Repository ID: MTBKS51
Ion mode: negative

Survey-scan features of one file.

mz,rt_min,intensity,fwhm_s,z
707.469,12.63,1.6e1,4,-
162.983,12.64,1.6e1,8,-
109.952,12.64,3.0e0,5,-
206.972,12.66,2.4e1,5,-
542.730,12.68,7.1e0,3,-
637.132,12.68,6.1e0,4,-
154.942,12.69,6.1e0,6,-
127.931,12.70,6.0e0,4,-
201.854,12.70,5.1e0,6,-
168.989,12.70,4.6e0,4,-
311.168,12.71,4.4e1,10,-
486.298,12.71,1.5e1,3,-
743.486,12.71,1.4e1,14,-
119.911,12.71,2.1e0,3,-
518.986,12.72,4.1e0,5,-
741.464,12.73,1.0e1,4,-
831.471,12.73,6.1e0,5,-
173.932,12.74,5.1e0,5,-
145.933,12.74,2.0e1,5,-
172.868,12.74,1.5e1,8,-
429.815,12.74,6.1e0,7,-
125.930,12.75,3.9e1,33,-
174.869,12.77,2.0e1,8,-
118.016,12.77,5.1e0,7,-
705.431,12.78,3.9e1,4,-
101.931,12.78,1.3e1,4,-
162.986,12.78,1.1e1,3,-
136.889,12.79,6.9e0,4,-
311.172,12.80,5.1e1,10,-
117.928,12.80,3.7e1,6,-
102.947,12.80,2.7e1,10,-
112.987,12.80,1.6e1,4,-
679.387,12.80,7.1e0,4,-
714.172,12.80,4.1e0,5,-
101.936,12.81,1.7e1,3,-
134.988,12.81,1.0e1,7,-
325.189,12.81,6.1e0,5,-
134.896,12.82,2.0e1,2,-
145.924,12.82,9.7e0,7,-
279.166,12.83,1.0e1,4,-
136.898,12.83,5.1e0,5,-
518.947,12.85,1.2e1,7,-
299.255,12.85,1.0e1,5,-
815.469,12.86,7.1e0,4,-
134.900,12.87,1.7e1,4,-
118.994,12.88,9.1e0,22,-
178.979,12.88,8.5e0,5,-
126.931,12.88,8.1e0,4,-
144.926,12.90,3.9e1,10,-
206.977,12.91,1.4e1,6,-
101.935,12.91,1.2e1,4,-
173.872,12.92,1.1e1,4,-
103.919,12.92,9.6e0,4,-
833.538,12.93,1.2e1,5,-
118.925,12.93,1.1e1,4,-
171.874,12.94,8.1e0,4,-
486.286,12.95,2.8e1,4,-
114.936,12.95,2.3e1,13,-
290.778,12.95,5.1e0,5,-
216.860,12.96,1.5e1,9,-
101.938,12.97,2.1e1,3,-
183.014,12.97,1.2e1,4,-
637.148,12.97,7.1e0,4,-
217.855,12.97,6.1e0,4,-
123.900,12.98,6.5e0,6,-
270.864,12.99,7.1e0,6,-
118.930,13.00,2.2e1,3,-
706.452,13.00,1.6e1,4,-
162.988,13.00,1.5e1,7,-
174.869,13.00,1.5e1,5,-
187.860,13.01,8.1e0,5,-
723.577,13.01,5.1e0,3,-
487.277,13.01,5.1e0,3,-
1204.252,13.01,3.0e0,5,-
311.169,13.01,3.8e1,4,-
200.856,13.03,1.6e1,5,-
344.859,13.03,7.1e0,4,-
839.524,13.04,8.8e0,3,-
154.945,13.04,6.1e0,5,-
125.929,13.06,3.5e1,4,-
101.934,13.07,1.3e1,4,-
162.991,13.07,9.1e0,5,-
295.231,13.07,9.1e0,3,-
947.471,13.07,5.1e0,2,-
200.861,13.09,1.7e1,4,-
708.452,13.09,8.1e0,3,-
102.950,13.10,2.1e1,7,-
299.255,13.10,2.1e1,4,-
215.867,13.10,7.1e0,4,-
299.259,13.11,3.0e1,3,-
134.993,13.12,1.0e1,7,-
713.182,13.12,8.1e0,5,-
142.944,13.12,7.1e0,3,-
187.858,13.12,5.1e0,4,-
137.007,13.13,2.7e1,4,-
112.987,13.13,1.7e1,6,-
197.856,13.13,5.1e0,6,-
171.936,13.14,8.1e0,4,-
127.937,13.14,7.1e0,5,-
707.471,13.15,2.9e1,6,-
706.457,13.15,1.7e1,4,-
172.866,13.15,1.2e1,5,-
270.797,13.16,5.1e0,5,-
206.977,13.17,1.3e1,9,-
599.294,13.17,6.1e0,6,-
685.470,13.18,2.3e1,5,-
216.856,13.18,1.5e1,7,-
136.886,13.18,1.0e1,4,-
183.012,13.18,9.1e0,5,-
192.920,13.18,7.1e0,4,-
104.928,13.18,4.1e0,4,-
713.155,13.19,1.2e1,5,-
111.937,13.19,3.0e0,5,-
681.438,13.20,1.2e1,8,-
201.861,13.21,7.1e0,3,-
102.945,13.23,1.9e1,8,-
134.899,13.23,1.6e1,9,-
171.941,13.23,1.1e1,4,-
178.978,13.23,7.1e0,8,-
125.929,13.24,3.9e1,54,-
172.865,13.24,1.4e1,2,-
707.454,13.25,2.8e1,6,-
486.292,13.26,2.6e1,6,-
174.866,13.26,1.8e1,4,-
815.492,13.26,8.1e0,4,-
741.483,13.27,1.8e1,5,-
126.931,13.27,7.1e0,3,-
309.178,13.28,9.3e0,5,-
103.919,13.28,8.1e0,5,-
542.715,13.29,8.1e0,7,-
200.859,13.30,1.6e1,4,-
486.281,13.31,3.8e1,13,-
299.257,13.32,7.1e0,5,-
114.939,13.33,2.3e1,22,-
176.860,13.33,1.1e1,4,-
189.851,13.33,9.1e0,3,-
173.870,13.33,9.0e0,8,-
744.487,13.34,1.5e1,6,-
146.934,13.34,9.1e0,4,-
637.168,13.34,7.1e0,6,-
125.932,13.34,3.5e1,6,-
114.934,13.34,2.3e1,4,-
518.974,13.35,1.1e1,5,-
429.798,13.36,1.0e1,5,-
705.454,13.37,3.9e1,2,-
103.922,13.37,5.1e0,4,-
144.924,13.39,3.7e1,20,-
200.856,13.39,2.1e1,6,-
641.392,13.39,1.3e1,5,-
741.477,13.40,1.7e1,5,-
673.379,13.45,4.1e0,4,-
707.461,13.45,3.3e1,11,-
743.481,13.45,1.5e1,3,-
114.938,13.47,2.4e1,4,-
137.009,13.49,2.7e1,24,-
112.989,13.49,1.3e1,5,-
325.183,13.49,9.1e0,7,-
682.435,13.49,6.1e0,4,-
743.471,13.50,1.7e1,4,-
216.854,13.50,1.4e1,7,-
129.933,13.51,9.0e0,2,-
299.265,13.51,8.0e0,4,-
141.924,13.52,5.1e0,9,-
713.194,13.53,1.0e1,4,-
190.931,13.53,5.1e0,3,-
706.452,13.54,2.4e1,12,-
173.880,13.54,8.6e0,6,-
142.944,13.54,7.1e0,4,-
465.318,13.54,5.1e0,5,-
184.863,13.54,5.1e0,6,-
685.474,13.55,1.9e1,12,-
128.930,13.56,9.7e0,2,-
744.470,13.56,8.1e0,9,-
199.853,13.56,3.4e1,11,-
183.010,13.56,7.2e0,3,-
200.862,13.57,2.0e1,4,-
339.202,13.58,8.1e0,6,-
113.929,13.59,1.5e1,7,-
815.487,13.59,1.2e1,5,-
104.932,13.59,5.1e0,5,-
710.488,13.60,1.2e1,4,-
815.501,13.61,1.0e1,5,-
129.926,13.62,8.1e0,3,-
137.012,13.63,2.8e1,6,-
200.857,13.64,2.8e1,10,-
117.930,13.67,4.5e1,53,-
172.867,13.67,1.5e1,9,-
744.486,13.67,9.3e0,4,-
112.987,13.68,1.9e1,18,-
272.787,13.69,9.1e0,6,-
118.997,13.69,5.1e0,6,-
146.931,13.70,9.6e0,5,-
707.471,13.71,3.2e1,4,-
144.923,13.72,4.8e1,3,-
486.276,13.72,2.1e1,7,-
713.184,13.72,1.2e1,4,-
174.864,13.73,2.2e1,8,-
102.944,13.75,2.4e1,3,-
818.488,13.75,5.1e0,5,-
709.474,13.76,1.9e1,4,-
101.934,13.76,1.9e1,5,-
486.284,13.77,2.2e1,9,-
743.468,13.77,1.7e1,4,-
113.928,13.78,1.6e1,9,-
833.524,13.79,1.5e1,4,-
274.798,13.79,1.3e1,4,-
325.194,13.79,1.3e1,4,-
162.985,13.79,9.2e0,12,-
117.931,13.80,4.3e1,4,-
154.944,13.80,8.1e0,3,-
485.276,13.82,4.9e1,13,-
697.503,13.83,1.2e1,6,-
101.931,13.83,1.9e1,6,-
183.018,13.83,1.0e1,4,-
200.860,13.84,2.6e1,6,-
114.938,13.85,2.8e1,11,-
485.283,13.86,5.4e1,6,-
118.935,13.86,1.7e1,4,-
216.856,13.87,1.5e1,6,-
145.929,13.87,1.2e1,6,-
200.856,13.88,3.0e1,6,-
176.862,13.88,8.4e0,6,-
476.199,13.88,7.1e0,7,-
705.449,13.89,4.8e1,20,-
134.900,13.89,1.7e1,5,-
344.869,13.89,1.2e1,4,-
325.186,13.89,1.1e1,5,-
197.863,13.89,1.0e1,3,-
201.853,13.89,1.0e1,6,-
486.279,13.89,1.5e1,8,-
189.856,13.89,8.7e0,4,-
127.932,13.89,8.1e0,4,-
114.937,13.92,2.5e1,17,-
839.493,13.92,1.3e1,5,-
686.492,13.92,1.2e1,7,-
113.928,13.94,1.2e1,6,-
137.010,13.94,2.5e1,19,-
144.925,13.95,3.8e1,13,-
706.457,13.95,3.1e1,8,-
146.933,13.95,8.7e0,4,-
741.481,13.96,1.9e1,4,-
102.941,13.98,2.4e1,4,-
118.930,13.98,1.6e1,6,-
136.893,13.98,9.1e0,7,-
707.456,14.00,4.5e1,17,-
126.935,14.00,5.2e0,5,-
216.856,14.02,1.9e1,9,-
447.251,14.03,1.5e1,4,-
641.412,14.03,1.2e1,5,-
197.861,14.03,8.1e0,4,-
485.281,14.04,4.5e1,10,-
101.934,14.04,2.6e1,7,-
174.863,14.04,2.4e1,9,-
200.854,14.05,2.3e1,4,-
146.926,14.05,1.3e1,5,-
172.866,14.05,1.2e1,8,-
192.931,14.06,8.1e0,5,-
104.931,14.07,5.1e0,10,-
189.864,14.08,8.1e0,3,-
838.455,14.08,6.3e0,3,-
686.490,14.09,1.4e1,4,-
184.865,14.09,8.2e0,7,-
741.476,14.10,2.2e1,6,-
125.930,14.11,3.8e1,24,-
685.472,14.11,2.7e1,6,-
714.188,14.11,1.1e1,4,-
815.491,14.11,2.1e1,11,-
518.970,14.11,9.1e0,6,-
709.476,14.12,2.8e1,15,-
112.985,14.12,2.0e1,15,-
731.440,14.15,8.9e0,6,-
743.483,14.16,2.1e1,4,-
223.029,14.16,1.3e1,4,-
925.243,14.16,1.3e1,5,-
127.930,14.16,1.1e1,5,-
486.292,14.16,1.3e1,4,-
201.854,14.17,1.3e1,5,-
136.894,14.18,8.1e0,7,-
117.931,14.19,4.6e1,5,-
353.199,14.19,8.7e0,6,-
819.487,14.19,8.1e0,4,-
197.869,14.19,8.1e0,4,-
679.398,14.20,8.1e0,4,-
118.931,14.21,1.7e1,6,-
128.932,14.21,7.1e0,3,-
102.938,14.22,2.3e1,6,-
200.855,14.25,2.8e1,6,-
101.934,14.25,2.4e1,21,-
114.937,14.25,2.4e1,5,-
216.853,14.26,2.2e1,5,-
840.462,14.26,1.4e1,3,-
759.486,14.26,9.1e0,4,-
485.289,14.27,2.7e1,3,-
112.987,14.27,2.1e1,10,-
176.866,14.28,1.4e1,4,-
714.188,14.28,9.1e0,3,-
806.618,14.29,7.1e0,6,-
113.931,14.30,1.6e1,7,-
697.472,14.31,1.6e1,3,-
134.896,14.32,1.9e1,36,-
146.933,14.32,8.3e0,4,-
126.930,14.32,7.8e0,7,-
485.278,14.33,3.1e1,5,-
102.938,14.33,2.0e1,4,-
154.941,14.33,5.1e0,5,-
189.852,14.34,1.4e1,5,-
184.865,14.35,1.1e1,4,-
114.940,14.36,2.1e1,4,-
326.184,14.36,6.1e0,4,-
118.934,14.37,1.4e1,6,-
353.193,14.37,7.1e0,6,-
743.473,14.38,2.3e1,13,-
683.499,14.38,1.3e1,3,-
925.218,14.38,1.3e1,5,-
183.013,14.38,8.3e0,4,-
707.466,14.38,4.8e1,6,-
743.482,14.39,2.5e1,7,-
965.796,14.39,1.1e1,6,-
707.455,14.40,5.2e1,16,-
199.853,14.40,4.3e1,47,-
113.928,14.40,2.4e1,3,-
137.010,14.41,2.2e1,11,-
683.481,14.41,1.0e1,4,-
216.853,14.42,2.0e1,9,-
146.938,14.43,1.1e1,4,-
485.278,14.43,3.4e1,4,-
134.897,14.47,2.8e1,11,-
447.254,14.47,1.3e1,5,-
641.403,14.48,1.2e1,5,-
325.184,14.49,2.4e1,6,-
710.477,14.49,1.4e1,7,-
685.471,14.50,3.4e1,7,-
707.472,14.51,5.3e1,9,-
686.489,14.51,1.7e1,5,-
183.862,14.51,1.1e1,4,-
744.474,14.51,1.1e1,5,-
706.446,14.52,2.6e1,5,-
679.401,14.52,1.1e1,4,-
102.941,14.53,2.2e1,4,-
114.936,14.54,2.6e1,4,-
325.190,14.54,2.4e1,4,-
126.936,14.54,6.1e0,5,-
114.942,14.54,2.3e1,6,-
272.793,14.54,1.0e1,5,-
134.898,14.55,2.1e1,7,-
200.859,14.56,3.8e1,5,-
451.325,14.56,2.1e1,6,-
118.927,14.56,1.7e1,6,-
112.986,14.57,2.7e1,12,-
707.462,14.58,5.8e1,19,-
113.928,14.58,2.1e1,20,-
201.860,14.58,9.8e0,3,-
172.867,14.58,7.1e0,6,-
685.480,14.59,3.5e1,18,-
169.880,14.59,1.0e1,4,-
117.931,14.60,5.1e1,3,-
683.477,14.60,1.7e1,7,-
176.860,14.60,1.3e1,6,-
655.416,14.60,3.7e1,8,1
681.448,14.60,2.1e1,6,-
137.009,14.60,1.8e1,12,-
145.927,14.61,1.1e1,4,-
200.857,14.62,3.8e1,5,-
708.472,14.63,3.2e1,10,-
542.718,14.63,6.1e0,5,-
114.936,14.65,2.8e1,8,-
743.483,14.65,2.6e1,10,-
117.928,14.65,4.7e1,6,-
101.933,14.65,3.0e1,12,-
102.933,14.65,2.4e1,4,-
706.457,14.66,3.4e1,5,-
1120.838,14.66,1.2e1,4,-
136.894,14.66,1.0e1,3,-
697.497,14.67,1.7e1,6,-
713.172,14.67,1.3e1,3,-
137.009,14.68,1.8e1,12,-
270.866,14.69,1.2e1,4,-
681.288,14.70,5.3e1,7,1
699.500,14.71,1.0e1,6,-
174.866,14.71,3.2e1,34,-
199.851,14.72,3.8e1,6,-
200.861,14.72,3.4e1,7,-
134.892,14.72,2.4e1,5,-
711.505,14.72,1.5e1,4,-
136.896,14.72,1.1e1,6,-
486.296,14.72,1.1e1,3,-
965.793,14.74,1.8e1,3,-
272.795,14.75,2.0e1,2,-
216.856,14.75,1.8e1,6,-
137.011,14.75,1.5e1,16,-
190.858,14.75,1.2e1,4,-
670.490,14.76,6.3e0,6,-
709.472,14.76,3.3e1,13,-
485.285,14.77,4.1e1,7,-
637.158,14.77,1.3e1,7,-
706.446,14.78,3.1e1,9,-
283.790,14.78,1.1e1,3,-
681.462,14.79,1.6e1,5,-
274.788,14.80,2.7e1,7,-
102.935,14.81,2.9e1,9,-
